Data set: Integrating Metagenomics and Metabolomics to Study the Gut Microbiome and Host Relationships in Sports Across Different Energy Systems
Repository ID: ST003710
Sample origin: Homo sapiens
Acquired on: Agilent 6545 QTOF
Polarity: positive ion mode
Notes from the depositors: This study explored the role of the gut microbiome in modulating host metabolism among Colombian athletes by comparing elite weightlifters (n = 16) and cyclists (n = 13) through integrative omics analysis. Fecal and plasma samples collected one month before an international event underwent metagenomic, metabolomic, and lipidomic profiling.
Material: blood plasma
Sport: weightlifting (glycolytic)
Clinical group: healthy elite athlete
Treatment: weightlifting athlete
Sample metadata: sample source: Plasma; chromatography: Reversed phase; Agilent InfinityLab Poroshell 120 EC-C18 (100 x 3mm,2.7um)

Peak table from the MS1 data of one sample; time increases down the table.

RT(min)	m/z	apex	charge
13.75	847.544	1.4e3	-
13.77	407.337	5.5e3	-
13.77	538.388	4.9e3	1
13.77	319.285	4.6e3	-
13.77	297.242	2.7e3	-
13.77	568.460	2.0e3	-
13.77	339.272	2.0e3	-
13.77	852.550	1.2e3	-
13.78	363.311	7.9e3	1
13.78	445.332	1.8e3	-
13.78	535.398	1.5e3	-
13.78	537.166	1.5e3	-
13.78	385.295	1.3e3	-
13.80	386.233	4.7e3	1
13.80	514.378	3.9e3	2
13.80	107.049	3.3e3	-
13.80	391.187	2.0e3	-
13.80	740.559	1.4e3	-
13.80	838.554	1.4e3	-
13.80	75.954	1.3e3	-
13.80	340.358	1.3e3	-
13.80	901.483	1.3e3	-
13.82	768.643	1.8e3	-
13.82	157.050	1.7e3	-
13.82	781.623	1.5e3	-
13.82	151.097	1.4e3	-
13.82	716.561	1.2e3	-
13.82	799.603	1.2e3	-
13.83	150.026	1.7e3	-
13.83	861.502	1.6e3	-
13.83	115.964	1.6e3	-
13.83	579.498	1.5e3	-
13.83	689.560	1.4e3	-
13.83	702.536	1.4e3	-
13.83	403.360	1.4e3	-
13.85	281.248	4.7e3	-
13.85	718.566	2.0e3	-
13.85	492.363	1.7e3	-
13.85	909.512	1.6e3	-
13.85	807.629	1.4e3	-
